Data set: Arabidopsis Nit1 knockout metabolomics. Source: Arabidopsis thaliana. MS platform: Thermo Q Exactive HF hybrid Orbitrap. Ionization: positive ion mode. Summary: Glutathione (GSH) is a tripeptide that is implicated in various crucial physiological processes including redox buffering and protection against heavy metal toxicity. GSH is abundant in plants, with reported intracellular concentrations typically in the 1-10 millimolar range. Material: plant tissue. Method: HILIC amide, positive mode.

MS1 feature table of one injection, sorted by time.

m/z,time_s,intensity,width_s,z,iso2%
236.113,257,1.4e6,6,1,-
225.112,257,1.3e6,6,1,-
118.065,258,2.0e6,2,-,-
319.129,258,1.7e6,7,1,-
780.554,258,1.5e6,4,1,-
316.067,258,1.4e6,15,1,-
782.569,258,1.0e6,6,1,-
136.062,259,4.9e6,1,-,-
758.570,259,1.6e6,5,1,-
339.177,259,1.1e6,9,-,-
163.075,260,4.7e6,9,1,-
161.060,260,1.5e6,9,-,-
268.139,261,6.5e6,8,-,-
404.228,261,5.5e6,11,1,-
291.174,261,2.5e6,9,-,-
395.132,261,2.0e6,8,1,-
290.095,261,1.7e6,10,1,-
219.102,261,1.5e6,9,-,-
756.554,261,1.4e6,6,-,-
566.187,261,1.3e6,11,1,-
89.060,261,1.3e6,8,-,-
211.097,261,1.0e6,9,-,-
369.191,261,9.9e5,8,1,-
88.076,262,3.6e6,5,1,-
540.245,263,3.5e6,9,1,6
291.236,263,2.2e6,10,-,-
146.064,264,4.8e6,21,-,-
311.074,264,2.6e6,10,1,-
318.155,264,2.3e6,19,-,-
327.048,264,2.0e6,7,1,-
289.069,264,1.9e6,8,1,-
321.145,264,1.3e6,7,-,-
92.037,264,1.1e6,5,-,-
273.095,265,1.5e6,7,1,-
137.065,266,5.8e6,8,1,-
137.059,266,2.1e6,7,1,-
197.173,267,2.4e6,185,-,-
111.055,267,1.8e6,61,-,-
102.128,267,5.4e6,42,-,-
88.076,267,3.8e6,3,-,-
162.076,268,5.3e6,2,-,-
144.066,268,2.4e6,2,-,-
118.065,268,1.9e6,2,-,-
538.229,269,1.4e6,6,1,-
286.129,269,1.8e6,10,-,-
144.066,270,5.3e6,2,1,-
144.982,270,4.6e6,3,-,-
257.113,270,1.8e6,9,-,-
126.055,270,2.5e6,5,1,-
88.076,271,3.6e6,6,-,-
61.040,271,1.3e6,66,-,-
130.159,272,3.3e6,47,1,-
289.126,272,2.4e6,8,1,-
317.064,272,2.2e6,5,1,7
305.100,272,1.9e6,11,1,7
282.098,272,1.4e6,7,1,-
343.176,272,1.2e6,7,-,-
166.072,274,2.7e6,7,1,-
118.065,274,2.1e6,6,-,-
117.055,274,1.5e6,4,-,-
280.139,275,1.7e6,9,-,-
221.121,275,1.6e6,5,1,6
279.108,275,1.8e6,8,1,-
150.078,275,1.5e6,9,1,-
144.982,277,4.8e6,7,-,-
296.134,277,8.5e6,7,1,3
284.171,277,7.7e6,7,1,-
136.062,277,5.2e6,4,-,-
379.096,277,4.1e6,4,1,-
162.055,277,3.6e6,6,-,-
361.197,277,2.4e6,9,-,-
87.081,277,2.4e6,4,1,-
230.139,277,2.4e6,19,1,-
181.053,277,1.3e6,6,-,-
294.119,277,1.2e6,7,-,-
267.144,278,8.6e6,6,1,2
233.059,278,2.1e6,5,1,-
144.982,278,4.8e6,17,-,-
210.061,278,3.5e6,4,1,-
404.192,280,5.1e6,5,1,-
138.128,280,3.2e6,8,-,-
118.065,280,2.2e6,20,-,-
145.050,280,2.1e6,6,-,-
237.097,280,2.0e6,6,1,-
503.322,280,1.9e6,4,1,-
180.087,280,1.4e6,5,1,-
163.060,280,1.2e6,5,-,-
85.028,280,1.2e6,6,-,-
436.123,280,1.0e6,13,-,-
225.112,280,9.7e5,6,-,-
99.044,280,4.6e6,2,-,-
102.128,281,6.2e6,12,-,-
99.044,281,4.1e6,2,-,-
218.103,281,3.4e6,8,1,-
116.079,281,1.4e6,3,-,-
503.243,281,1.1e6,2,-,-
261.097,281,9.9e5,9,-,-
104.109,282,1.4e6,2,-,-
118.082,283,5.9e6,5,-,-
478.124,283,2.6e6,8,1,-
378.177,283,1.7e6,9,1,-
386.109,283,1.5e6,6,-,-
102.128,283,6.7e6,4,-,-
348.202,283,3.9e6,8,1,-
278.124,283,2.9e6,8,-,-
377.175,283,2.7e6,5,-,-
464.280,283,2.2e6,3,1,-
540.244,283,2.1e6,8,1,-
186.149,283,1.5e6,8,-,-
487.212,283,1.5e6,4,1,-
308.132,283,1.2e6,6,-,-
353.175,283,1.2e6,4,-,-
340.169,283,1.2e6,4,-,-
465.264,283,1.1e6,5,-,-
116.071,283,9.6e5,66,-,-
388.160,283,9.6e5,4,-,-
399.217,285,3.7e6,3,1,-
318.155,285,1.1e6,7,-,-
293.099,286,4.0e6,5,1,8
306.101,286,2.6e6,8,1,-
343.296,286,1.2e6,4,-,-
137.046,286,3.1e6,4,-,-
60.081,286,1.4e6,7,-,-
142.086,286,4.1e6,9,1,-
267.098,286,3.8e6,5,-,-
224.092,286,3.4e6,6,1,-
259.079,286,1.5e6,5,-,-
199.189,286,1.3e6,147,-,-
286.129,286,1.2e6,8,-,-
200.092,286,1.2e6,4,-,-
538.229,286,1.1e6,4,1,-
88.076,287,3.9e6,7,-,-
275.053,287,1.5e6,5,-,-
103.058,287,1.3e6,3,-,-
321.095,288,7.4e6,5,1,6
328.197,288,2.3e6,7,1,-
366.213,288,2.1e6,11,-,-
392.075,288,1.7e6,5,1,-
376.101,288,1.4e6,4,-,-
104.125,288,1.2e6,3,-,-
387.142,288,1.1e6,4,-,-
426.125,289,1.4e6,5,-,-
327.176,289,1.3e6,7,-,-
379.096,289,1.2e6,3,1,-
121.086,289,6.2e6,5,1,-
570.219,289,2.7e6,6,1,9
350.145,289,1.9e6,8,1,-
171.065,289,1.6e6,6,-,-
409.147,290,3.4e6,5,1,-
352.161,290,1.9e6,8,1,-
283.139,290,1.2e6,7,-,-
425.121,290,7.1e6,5,-,-
113.164,290,4.4e6,8,-,-
373.128,290,4.0e6,5,1,-
124.087,290,1.0e6,28,-,-
355.118,291,1.4e6,5,1,-
102.128,291,7.7e6,12,-,-
354.176,292,2.0e6,6,1,-
305.100,292,1.6e6,7,-,-
86.097,292,1.4e6,6,-,-
104.127,292,1.0e6,5,-,-
114.066,293,3.1e6,5,-,-
88.076,294,3.6e6,2,-,-
289.126,294,1.7e6,7,-,-
284.171,294,6.0e6,6,1,-
433.113,294,5.9e6,5,1,5
267.144,294,3.8e6,7,1,-
720.554,294,3.0e6,4,1,10
176.110,294,2.4e6,4,-,-
600.229,294,1.7e6,4,1,-
287.055,294,1.3e6,5,1,-
191.143,294,1.1e6,11,-,-
83.060,294,1.1e6,14,-,-
338.163,294,1.0e6,3,1,-
111.092,294,9.9e5,38,-,-
207.065,295,2.2e6,4,-,-
371.145,296,6.3e6,4,1,3
326.124,296,5.1e6,4,1,-
192.066,296,4.5e6,4,1,-
207.105,296,3.6e6,4,1,-
516.180,296,3.4e6,5,1,-
124.112,296,3.4e6,4,1,-
231.134,296,3.1e6,5,1,-
204.088,296,2.3e6,4,1,-
189.095,296,2.3e6,4,1,-
481.135,296,2.2e6,4,1,12
146.060,296,1.7e6,5,-,-
156.102,296,1.6e6,5,1,-
128.107,296,1.4e6,5,-,-
464.108,296,1.3e6,4,1,10
92.037,296,1.2e6,5,-,-
342.176,296,1.0e6,5,-,-
118.065,296,2.5e6,23,1,-
100.112,296,2.1e6,3,-,-
88.076,297,3.7e6,17,-,-
308.133,297,1.1e6,4,-,-
322.129,297,9.7e5,6,-,-
130.050,298,6.2e6,79,-,-
153.127,298,3.7e6,6,-,-
314.181,298,2.9e6,5,-,-
177.066,298,2.7e6,10,-,-
175.148,298,1.2e6,6,-,-
103.815,299,2.7e6,3,-,-
104.401,299,2.3e6,3,-,-
102.822,300,3.0e6,3,-,-
104.399,300,2.5e6,7,-,-
60.081,300,2.4e6,4,-,-
103.816,300,2.2e6,7,-,-
478.124,300,3.8e6,3,-,-
105.418,300,3.3e6,3,-,-
138.128,301,4.9e6,3,-,-
218.103,301,3.7e6,3,-,-
207.207,301,2.8e6,3,-,-
170.100,301,9.8e5,3,-,-
102.821,301,3.6e6,3,-,-
416.442,301,2.3e6,4,-,-
416.423,301,2.2e6,4,-,-
105.417,302,3.6e6,5,-,-
108.132,302,1.5e6,5,-,-
92.037,302,1.3e6,4,-,-
104.127,302,6.4e6,5,-,-
104.089,302,4.7e6,5,-,-
355.118,302,1.4e6,4,-,-
526.192,302,1.3e6,3,-,-
373.128,303,3.6e6,4,-,-
364.172,303,2.8e6,5,-,-
377.161,303,2.0e6,3,-,-
399.216,303,1.9e6,3,-,-
474.234,303,1.8e6,2,-,-
393.135,303,1.5e6,2,-,-
85.076,303,1.4e6,3,-,-
600.229,303,1.1e6,4,1,-
661.243,303,9.8e5,3,-,-
112.076,304,5.9e6,3,-,-
70.065,304,3.2e6,3,-,-
72.081,304,1.3e6,4,-,-
158.072,304,1.1e6,5,-,-
100.076,305,8.6e6,12,-,-
365.192,305,8.5e6,7,1,-
175.115,305,5.1e6,3,1,-
116.071,305,4.8e6,4,-,-
400.236,305,2.3e6,4,1,-
436.223,305,1.3e6,3,-,-
130.159,305,1.2e6,41,-,-
466.219,305,1.0e6,2,-,-
516.180,306,3.0e6,3,1,-
141.000,306,2.1e6,15,-,-
140.071,306,5.6e6,6,1,-
433.113,306,2.5e6,3,-,-
176.111,307,2.5e6,3,-,-
196.046,307,4.1e6,4,-,-
117.057,307,2.2e6,2,1,-
513.133,307,2.0e6,4,1,-
70.065,308,6.4e6,4,-,-
124.112,309,3.4e6,2,1,-
204.088,309,3.1e6,3,-,-
481.135,309,2.4e6,3,1,14
464.108,309,1.6e6,3,1,-
104.104,309,9.9e5,4,-,-
249.116,309,1.7e6,4,-,-
162.055,310,2.7e6,2,-,-
353.171,310,1.4e6,4,1,-
144.982,311,3.2e6,28,1,46
302.124,311,5.3e6,15,1,3
293.117,311,4.8e6,4,1,3
301.140,311,2.1e6,6,1,-
326.124,311,2.0e6,4,1,-
170.118,311,2.0e6,28,-,-
506.166,312,3.4e6,3,1,-
212.113,312,1.7e6,5,-,-
88.076,312,3.6e6,3,-,-
132.048,312,7.6e6,3,1,4
457.207,312,3.7e6,3,1,-
191.143,312,3.1e6,3,1,-
208.083,312,2.8e6,3,1,9
370.136,312,2.6e6,3,1,11
209.154,312,2.2e6,3,1,-
133.101,312,2.0e6,3,-,-
474.234,312,1.5e6,3,1,-
513.120,312,1.5e6,3,1,-
137.096,312,1.3e6,3,-,-
525.364,312,1.1e6,6,1,-
420.223,312,1.0e6,5,1,-
520.340,313,3.1e6,3,1,-
252.090,313,1.6e6,4,-,-
309.138,313,1.1e6,8,1,-
213.036,314,7.1e6,4,1,9
284.134,314,1.6e6,6,-,-
163.060,314,1.3e6,9,-,-
85.029,314,1.3e6,7,-,-
308.134,314,8.2e6,6,-,-
162.055,314,4.3e6,5,-,-
117.057,314,3.4e6,3,-,-
88.076,314,3.4e6,2,-,-
166.072,314,2.3e6,6,1,-
73.065,314,2.1e6,3,-,-
145.050,315,1.7e6,7,1,-
518.325,315,2.3e6,3,1,-
479.079,316,7.8e6,3,1,8
513.133,316,4.1e6,3,1,10
558.191,316,4.0e6,3,1,7
319.144,316,3.6e6,3,1,-
189.048,316,2.2e6,3,1,-
99.778,316,1.8e6,3,-,-
99.781,316,1.2e6,3,-,-
162.037,316,1.0e6,2,-,-
117.057,316,6.9e6,2,1,-
96.044,316,6.4e6,3,-,-
177.048,316,5.2e6,3,1,2
368.228,316,4.4e6,4,1,-
127.039,316,4.4e6,5,1,-
147.055,316,2.8e6,3,-,-
381.112,316,2.1e6,3,1,-
145.052,316,1.6e6,2,1,-
132.044,316,1.4e6,2,-,-
97.029,316,1.2e6,7,-,-
219.059,316,1.2e6,2,-,-
135.117,316,1.1e6,4,-,-
351.202,316,1.0e6,4,-,-
289.092,317,6.2e6,6,1,-
448.182,317,2.2e6,3,1,-
314.181,317,1.6e6,13,-,-
269.102,317,1.4e6,3,1,-
404.195,317,1.2e6,5,1,-
532.218,317,1.0e6,6,1,-
207.105,317,9.9e5,5,1,-
538.193,317,9.6e5,2,1,-
193.090,317,1.9e6,4,1,-
383.218,317,1.8e6,3,1,-
175.079,317,1.4e6,5,1,-
162.095,318,8.7e6,2,1,5
324.148,318,3.5e6,2,1,7
96.044,318,6.2e6,3,1,-
190.072,319,1.8e6,2,-,-
110.097,319,1.3e6,3,-,-
394.208,319,1.1e6,4,1,-
169.257,319,5.8e6,3,1,-
118.065,319,2.3e6,2,-,-
68.130,319,1.6e6,4,-,-
66.116,319,1.6e6,4,-,-
467.119,319,1.3e6,2,-,-
520.340,320,3.8e6,3,1,-
170.140,320,1.4e6,6,-,-
513.121,320,5.1e6,2,1,9
346.150,320,4.2e6,4,1,-
496.093,320,1.7e6,2,1,-
61.040,320,1.1e6,29,-,-
496.340,321,6.9e6,2,1,6
287.124,321,5.2e6,5,1,-
516.172,321,4.5e6,2,1,5
294.097,321,2.0e6,3,1,-
188.128,321,1.0e6,29,1,-
181.122,321,1.4e6,3,-,-
239.150,321,1.3e6,3,1,-
464.213,322,5.5e6,3,1,3
518.325,322,3.7e6,3,1,-
303.105,322,1.4e6,4,-,-
174.113,322,1.2e6,5,-,-
76.076,322,1.1e6,4,-,-
298.150,323,7.5e6,5,1,-
81.045,323,5.0e6,3,1,-
232.129,323,1.9e6,4,1,-
134.081,323,7.1e6,3,1,-
88.076,323,5.4e6,11,1,-
144.066,324,2.3e6,4,1,-
520.340,324,1.9e6,2,1,-
252.109,324,1.5e6,3,-,-
220.108,324,1.1e6,3,-,-
247.075,324,1.1e6,3,-,-
138.091,324,1.0e6,1,-,-
312.131,324,9.6e5,3,-,-
310.147,325,6.1e6,4,1,6
496.340,325,2.5e6,2,-,-
488.140,325,1.1e6,3,1,-
363.069,325,7.8e6,3,1,-
100.076,325,7.5e6,3,-,-
531.129,325,3.6e6,5,1,-
191.049,325,3.4e6,6,-,-
385.124,325,3.0e6,3,1,-
703.149,325,2.5e6,3,1,-
518.325,325,1.9e6,2,1,-
719.122,325,1.2e6,3,1,-
261.163,325,1.0e6,2,-,-
91.054,326,3.6e6,5,1,-
119.049,326,2.8e6,2,1,-
225.076,326,1.7e6,5,-,-
366.178,326,1.5e6,6,1,-
400.145,326,1.1e6,5,-,-
175.039,326,6.9e6,5,1,-
89.526,326,6.3e6,3,-,-
147.044,326,5.1e6,5,-,-
807.345,326,1.6e6,7,-,-
234.124,326,1.5e6,4,1,-
316.139,326,9.6e5,7,-,-
499.105,327,4.5e6,4,1,12
482.079,327,1.7e6,3,1,-
89.528,327,5.5e6,5,-,-
89.528,327,3.3e6,4,-,-
270.155,328,8.4e6,6,1,-
399.140,328,7.3e6,5,-,-
